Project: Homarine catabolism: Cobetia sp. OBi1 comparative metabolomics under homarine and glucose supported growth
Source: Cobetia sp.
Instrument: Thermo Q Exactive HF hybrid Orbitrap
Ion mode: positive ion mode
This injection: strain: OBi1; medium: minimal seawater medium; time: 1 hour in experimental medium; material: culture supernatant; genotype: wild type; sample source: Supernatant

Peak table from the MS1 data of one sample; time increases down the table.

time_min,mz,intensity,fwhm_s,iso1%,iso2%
10.90,136.076,2.0e4,15,-,-
10.90,128.107,1.9e4,28,-,-
10.90,166.050,1.8e4,14,-,-
10.91,352.059,8.4e4,12,-,-
10.91,509.011,3.3e4,12,-,-
10.93,141.047,7.2e4,22,-,-
10.93,182.045,2.4e4,24,-,-
10.93,299.155,2.1e4,37,-,-
10.93,358.202,2.0e4,31,-,-
10.93,99.092,1.9e4,19,-,-
10.93,273.127,1.9e4,10,-,-
10.93,126.055,1.8e4,7,-,-
10.94,156.158,4.4e4,31,-,-
10.94,323.057,1.9e4,14,-,-
10.96,60.058,1.8e5,16,-,-
10.96,397.020,6.4e4,16,-,-
10.96,416.052,4.3e4,17,-,-
10.96,159.113,3.2e4,26,-,-
10.96,158.986,2.1e4,22,-,-
10.96,369.135,2.0e4,33,-,-
10.97,132.077,1.0e5,15,-,-
10.97,173.092,4.3e4,13,-,-
10.97,239.064,3.4e4,17,-,-
10.97,151.098,2.5e4,78,-,-
10.97,352.260,2.4e4,65,-,-
10.97,92.071,2.2e4,134,-,-
10.99,176.092,3.9e4,12,-,-
10.99,162.076,3.8e4,11,-,-
10.99,241.111,2.6e4,38,-,-
10.99,210.197,2.2e4,18,-,-
10.99,139.087,2.1e4,62,-,-
11.01,217.082,9.9e4,13,-,-
11.02,84.058,4.7e4,48,-,-
11.04,113.071,9.7e4,24,-,-
11.04,151.062,3.5e4,10,-,-
11.04,230.140,2.2e4,61,-,-
11.04,78.956,2.1e4,19,-,-
11.05,189.087,2.1e4,14,-,-
11.07,160.074,5.3e4,14,-,-
11.07,181.011,4.0e4,14,-,-
11.07,210.040,2.6e4,15,-,-
11.07,183.040,2.6e4,25,-,-
11.07,197.112,2.3e4,11,-,-
11.07,100.040,2.2e4,19,-,-
11.07,198.149,1.8e4,7,-,-
11.07,244.264,1.8e4,42,-,-
11.08,313.996,4.8e4,115,-,-
11.10,129.066,1.3e5,15,-,-
11.10,302.102,5.1e4,30,-,-
11.10,282.031,2.1e4,121,-,-
11.10,317.046,1.9e4,14,-,-
11.11,217.130,6.8e4,20,-,-
11.11,213.160,2.2e4,41,-,-
11.11,96.958,2.1e4,24,-,-
11.11,355.935,1.8e4,29,-,-
11.13,299.943,1.9e4,17,-,-
11.14,106.050,1.8e5,7,-,-
11.14,294.952,3.6e4,113,-,-
11.14,246.243,1.8e4,27,-,-
11.14,126.103,1.8e4,7,-,-
11.16,343.154,2.3e4,46,-,-
11.18,375.938,1.8e4,30,-,-
11.19,114.092,1.9e5,50,-,-
11.19,71.061,1.3e5,6,-,-
11.19,153.091,1.9e4,42,-,-
11.22,106.050,1.9e5,4,-,-
11.22,242.223,2.7e4,72,-,-
11.22,153.077,2.1e4,23,-,-
11.24,227.382,2.3e4,73,-,-
11.24,109.102,2.1e4,70,-,-
11.24,499.188,2.0e4,21,-,-
11.24,299.044,1.9e4,38,-,-
11.24,140.959,1.9e4,11,-,-
11.25,60.058,1.9e5,7,-,-
11.25,249.016,2.9e4,15,-,-
11.28,71.061,1.5e5,11,-,-
11.28,170.043,6.3e4,8,-,-
11.28,233.039,5.9e4,14,-,-
11.28,161.129,2.8e4,48,-,-
11.28,430.111,2.3e4,11,-,-
11.28,299.155,2.0e4,13,-,-
11.28,424.106,1.9e4,13,-,-
11.30,386.159,8.3e4,10,-,-
11.30,211.057,4.3e4,13,-,-
11.30,339.066,3.8e4,10,-,-
11.30,398.041,3.6e4,16,-,-
11.30,408.129,3.5e4,14,-,-
11.30,333.061,2.7e4,11,-,-
11.31,171.077,1.1e5,14,-,-
11.31,252.083,6.9e4,15,-,-
11.31,317.083,4.6e4,12,-,-
11.31,106.053,4.2e4,53,-,-
11.31,268.061,4.0e4,10,-,-
11.31,149.058,2.7e4,11,-,-
11.31,234.040,2.1e4,16,-,-
11.31,361.060,2.0e4,10,-,-
11.31,232.005,1.9e4,17,-,-
11.33,192.025,1.8e5,14,-,-
11.33,226.038,8.9e4,15,-,-
11.33,214.006,4.7e4,15,-,-
11.33,355.042,2.2e4,9,-,-
11.33,126.103,2.1e4,155,-,-
11.33,352.260,1.9e4,42,-,-
11.35,227.034,5.5e4,15,-,-
11.35,85.048,4.7e4,14,-,-
11.35,207.998,2.5e4,16,-,-
11.36,94.046,1.1e5,50,-,-
11.36,219.098,2.4e4,24,-,-
11.38,101.108,3.2e4,81,-,-
11.38,227.373,2.1e4,16,-,-
11.38,133.064,2.0e4,51,-,-
11.44,94.546,2.2e4,59,-,-
11.45,76.040,2.0e5,13,-,-
11.45,71.061,1.4e5,14,-,-
11.47,94.046,1.1e5,6,-,-
11.47,166.059,1.9e4,40,-,-
11.47,358.202,1.8e4,30,-,-
11.49,180.062,3.1e4,12,-,-
11.49,478.866,2.3e4,106,-,-
11.50,132.077,1.1e5,15,-,-
11.50,175.108,9.6e4,15,-,-
11.52,103.051,1.3e5,12,-,-
11.53,220.082,2.1e4,9,-,-
11.53,370.983,2.0e4,14,-,-
11.53,381.080,1.8e4,23,-,-
11.55,117.066,1.2e5,16,-,-
11.55,346.010,7.5e4,13,-,-
11.55,158.081,5.1e4,16,-,-
11.56,113.108,1.4e5,83,-,-
11.56,360.150,4.3e4,19,-,-
11.56,87.045,4.2e4,13,-,-
11.58,210.040,3.3e4,12,-,-
11.58,178.009,2.5e4,16,-,-
11.58,301.068,2.2e4,58,-,-
11.59,400.888,6.1e4,66,-,-
11.59,474.894,4.1e4,55,-,-
11.59,162.076,4.0e4,14,-,-
11.59,115.051,2.1e4,47,-,-
11.59,140.071,2.0e4,92,-,-
11.63,134.045,1.4e5,13,-,-
11.63,88.040,2.2e4,15,-,-
11.63,317.056,2.1e4,11,-,-
11.64,278.903,4.7e4,39,-,-
11.66,318.080,4.0e4,63,-,-
11.67,105.043,7.5e4,32,-,-
11.69,91.030,7.8e4,89,-,-
11.69,140.959,2.2e4,30,-,-
11.71,356.881,1.9e4,32,-,-
11.74,294.973,2.6e4,15,-,-
11.75,228.033,3.5e4,17,-,-
11.75,218.937,2.5e4,81,-,-
11.77,300.977,5.3e4,28,-,-
11.79,120.066,2.2e4,23,-,-
11.79,168.029,1.9e4,17,-,-
11.80,278.995,5.4e4,39,-,-
11.80,259.951,1.9e4,28,-,-
11.83,176.103,1.1e5,17,-,-
11.83,187.006,3.7e4,19,-,-
11.83,198.085,2.3e4,13,-,-
11.83,299.943,2.1e4,35,-,-
11.83,552.871,1.9e4,64,-,-
11.85,159.077,8.1e4,14,-,-
11.85,391.961,5.2e4,62,-,-
11.85,469.939,3.9e4,56,-,-
11.85,233.056,2.8e4,12,-,-
11.87,112.062,2.0e5,4,-,-
11.87,204.033,1.1e5,19,-,-
11.87,96.056,8.4e4,14,-,-
11.87,201.033,6.6e4,15,-,-
11.87,120.056,4.6e4,10,-,-
11.87,123.056,4.1e4,25,-,-
11.87,137.057,3.4e4,3,-,-
11.87,144.081,3.0e4,9,-,-
11.87,126.078,2.8e4,22,-,-
11.87,134.097,2.4e4,9,-,-
11.87,135.067,2.2e4,18,-,-
11.87,120.081,2.0e4,9,-,-
11.87,108.056,2.0e4,73,-,-
11.87,71.050,1.9e4,31,-,-
11.88,75.101,1.6e5,132,-,-
11.88,106.066,2.5e4,8,-,-
11.88,84.081,2.4e4,30,-,-
11.88,334.090,2.3e4,38,-,-
11.88,181.048,2.0e4,15,-,-
11.88,138.103,2.0e4,171,-,-
11.88,162.929,1.9e4,36,-,-
11.88,273.254,1.9e4,20,-,-
11.88,199.054,1.8e4,115,-,-
11.90,70.041,2.0e4,27,-,-
11.91,84.064,1.8e5,52,-,-
11.91,112.062,1.5e5,15,-,-
11.91,262.140,5.0e4,12,-,-
11.91,113.046,2.1e4,39,-,-
11.91,187.127,2.0e4,32,-,-
11.91,140.107,1.9e4,54,-,-
11.93,60.058,2.0e5,17,-,-
11.93,86.097,3.5e4,9,-,-
11.93,148.112,2.2e4,58,-,-
11.94,248.030,2.0e4,14,-,-
11.94,220.170,2.0e4,34,-,-
11.96,95.050,5.9e4,179,-,-
11.96,323.057,2.8e4,18,-,-
11.96,352.909,2.1e4,41,-,-
11.96,77.039,2.1e4,53,-,-
11.98,396.917,4.7e4,53,-,-
11.98,202.033,3.9e4,13,-,-
11.98,349.018,2.7e4,9,-,-
11.98,299.155,2.3e4,25,-,-
11.98,224.015,2.2e4,14,-,-
11.98,186.055,2.0e4,10,-,-
11.98,122.027,1.9e4,25,-,-
11.99,227.082,1.1e5,11,-,-
11.99,127.025,1.1e5,12,-,-
11.99,167.023,1.0e5,13,-,-
11.99,286.096,6.5e4,25,-,-
11.99,172.025,3.1e4,13,-,-
11.99,216.095,2.9e4,38,-,-
11.99,230.140,2.0e4,10,-,-
12.01,86.061,1.5e5,133,-,-
12.01,216.995,8.6e4,13,-,-
12.01,272.143,6.1e4,23,-,-
12.01,105.045,5.3e4,119,-,-
12.01,224.100,2.1e4,21,-,-
12.02,243.059,7.4e4,12,-,-
12.02,340.084,6.4e4,243,-,-
12.02,195.013,4.3e4,10,-,-
12.02,189.005,3.9e4,15,-,-
12.02,293.031,3.3e4,12,-,-
12.02,190.057,3.2e4,15,-,-
12.02,330.089,3.0e4,10,-,-
12.04,277.053,4.6e4,13,-,-
12.06,226.048,6.1e4,15,-,-
12.06,265.041,2.8e4,16,-,-
12.06,179.064,1.9e4,38,-,-
12.07,429.016,2.2e4,48,-,-
12.07,75.094,2.0e4,123,-,-
12.07,100.040,1.9e4,21,-,-
12.09,145.061,2.3e4,14,-,-
12.10,411.990,2.9e4,40,-,-
12.10,134.072,2.2e4,72,-,-
12.10,329.280,2.1e4,40,-,-
12.12,123.085,1.8e4,22,-,-
12.13,144.102,2.1e4,50,-,-
12.13,140.959,2.1e4,17,-,-
12.13,151.087,1.9e4,113,-,-
12.13,219.048,1.9e4,81,-,-
12.15,270.148,2.1e4,34,-,-
12.15,159.031,2.0e4,79,-,-
12.16,114.092,1.7e5,23,-,-
12.16,125.038,1.5e5,125,-,-
12.16,294.973,2.1e4,12,-,-
12.16,343.154,2.1e4,42,-,-
12.20,106.087,1.3e5,25,-,-
12.20,300.977,4.6e4,19,-,-
12.20,218.937,2.2e4,31,-,-
12.20,259.951,2.1e4,8,-,-
12.20,183.040,2.0e4,23,-,-
12.21,76.076,2.1e4,80,-,-
12.23,128.954,1.5e5,13,-,-
12.23,94.046,1.2e5,58,-,-
12.23,139.087,1.9e4,314,-,-
12.24,72.082,1.8e5,12,-,-
12.24,202.922,2.4e4,10,-,-
12.26,137.984,6.9e4,29,-,-
12.27,301.068,2.5e4,66,-,-
12.32,180.087,1.9e4,11,-,-
12.37,371.187,7.1e4,13,-,-
12.37,379.150,3.1e4,14,-,-
12.37,417.157,2.0e4,15,-,-
12.37,726.347,2.0e4,9,-,-
12.37,420.158,1.9e4,14,-,-
12.38,376.143,1.7e5,15,-,-
12.38,114.092,1.6e5,22,-,-
12.38,393.120,7.0e4,13,-,-
12.38,615.246,5.3e4,12,-,-
12.38,374.195,1.9e4,8,-,-
12.40,399.128,8.0e4,16,-,-
12.40,461.129,4.5e4,15,-,-
12.40,475.110,2.1e4,16,-,-
12.40,483.110,2.0e4,20,-,-
12.41,72.082,1.5e5,4,-,-
12.41,731.302,3.9e4,10,-,-
12.43,84.064,1.8e5,22,-,-
12.43,417.126,5.8e4,16,-,-
12.45,418.160,1.3e5,16,20,-
12.45,81.045,9.8e4,48,-,-
12.45,103.062,7.8e4,32,-,-
12.45,106.053,3.8e4,68,-,-
12.45,433.104,3.7e4,17,-,-
12.45,439.108,1.8e4,16,-,-
12.48,434.138,9.0e4,16,-,-
12.48,357.099,2.2e4,89,-,-
12.57,128.954,1.6e5,7,-,-
12.59,62.983,8.5e4,37,-,-
12.62,73.077,1.2e5,144,-,-
12.65,60.058,1.9e5,5,-,-
12.65,62.983,8.4e4,18,-,-
12.67,84.064,1.9e5,23,-,-
12.67,212.986,2.1e4,65,-,-
12.68,125.082,8.2e4,7,-,-
12.70,299.943,2.4e4,65,-,-
12.73,106.087,1.2e5,26,-,-
12.73,203.956,3.2e4,47,-,-
12.73,317.046,1.9e4,68,-,-
12.80,71.061,1.1e5,7,-,-
12.80,97.051,2.2e4,17,-,-
12.80,137.057,2.1e4,6,-,-
12.80,113.046,1.9e4,22,-,-
12.81,112.062,1.6e5,15,-,-
12.81,95.061,1.6e5,36,-,-
12.81,114.092,1.6e5,12,10,-
12.81,100.113,1.0e5,141,-,-
12.81,96.056,6.8e4,13,-,-
12.81,120.056,4.0e4,10,-,-
12.81,85.052,2.9e4,9,-,-
12.81,144.081,2.9e4,10,-,-
12.81,182.024,2.0e4,30,-,-
12.83,110.072,8.3e4,74,-,-
12.83,137.071,2.0e4,24,-,-
12.83,216.095,1.8e4,16,-,-
12.86,106.066,2.0e4,23,-,-
12.88,90.092,1.6e5,34,-,-
12.88,318.113,3.8e4,32,-,-
12.88,78.956,2.8e4,48,-,-
12.88,453.903,2.7e4,27,-,-
12.88,120.081,1.9e4,30,-,-
12.88,134.097,1.9e4,20,-,-
12.89,125.038,1.6e5,21,-,-
12.89,155.982,1.8e4,29,-,-
12.91,128.954,1.8e5,20,-,-
12.91,452.882,3.6e4,38,-,-
12.91,375.116,2.3e4,47,-,-
12.92,95.061,1.4e5,23,-,-
12.92,181.031,4.1e4,46,-,-
12.92,202.922,3.9e4,19,-,-
12.96,114.092,1.7e5,10,-,-
12.96,163.033,4.3e4,65,-,-
12.96,181.011,1.8e4,22,-,-
12.97,197.009,7.7e4,72,-,-
12.97,375.938,6.4e4,43,-,-
12.97,120.973,5.9e4,37,-,-
12.97,378.901,4.2e4,23,-,-
12.97,351.938,3.8e4,44,-,-
12.97,162.929,3.7e4,43,-,-
12.97,373.946,2.7e4,45,-,-
12.97,322.910,2.2e4,38,-,-
12.97,167.068,2.0e4,111,-,-
12.97,418.894,1.8e4,27,-,-
12.99,94.046,1.2e5,81,-,-
12.99,186.944,3.8e4,42,-,-
12.99,179.064,2.1e4,74,-,-
13.00,62.983,8.2e4,19,-,-
13.00,108.081,2.1e4,98,-,-
13.02,70.066,1.2e5,73,-,-
13.02,137.984,8.4e4,45,-,-
13.02,144.928,4.4e4,64,-,-
13.03,114.092,1.5e5,5,-,-
13.03,113.108,1.2e5,9,-,-
13.03,374.904,2.7e4,37,-,-
13.03,437.926,2.6e4,23,-,-
13.03,114.559,2.1e4,80,-,-
13.05,128.954,1.9e5,15,-,-
13.05,118.087,1.3e5,64,-,-
13.07,96.958,3.1e4,49,-,-
13.07,141.114,1.8e4,50,-,-
13.08,72.082,1.6e5,23,-,-
13.08,216.095,1.8e4,32,-,-
13.10,71.061,1.2e5,24,-,-
13.11,106.087,1.1e5,106,-,-
13.11,346.982,4.1e4,35,-,-
13.13,100.076,1.6e5,37,-,-
13.21,387.939,2.0e4,17,-,-
13.22,287.992,1.7e5,16,12,-
13.22,73.077,1.2e5,125,-,-
13.22,529.966,1.9e4,8,-,-
13.24,348.050,1.9e5,15,22,18
13.24,448.959,2.8e4,12,-,-
13.25,61.040,1.7e5,36,-,-
13.25,305.990,5.6e4,17,-,-
13.25,470.941,5.5e4,12,-,-
13.25,262.939,3.5e4,15,-,-
13.25,362.994,3.3e4,13,-,-
13.25,465.985,3.1e4,10,-,-
13.25,530.999,2.7e4,10,-,-
13.25,444.004,2.6e4,8,-,-
13.25,323.001,2.1e4,14,-,-
13.27,114.092,1.7e5,63,-,-
13.27,246.965,1.5e5,15,11,-
13.27,364.028,1.2e5,15,14,-
13.27,553.932,3.2e4,18,-,-
13.27,546.977,2.3e4,11,-,-
13.27,325.034,2.1e4,9,-,-
13.27,461.030,2.0e4,11,-,-
13.27,659.937,2.0e4,9,-,-
13.27,456.074,1.8e4,9,-,-
13.28,75.101,1.3e5,10,-,-
13.28,307.023,4.0e4,13,-,-
13.28,270.041,2.5e4,12,-,-
13.30,485.018,3.8e4,12,28,-
13.32,321.967,3.9e4,16,-,-
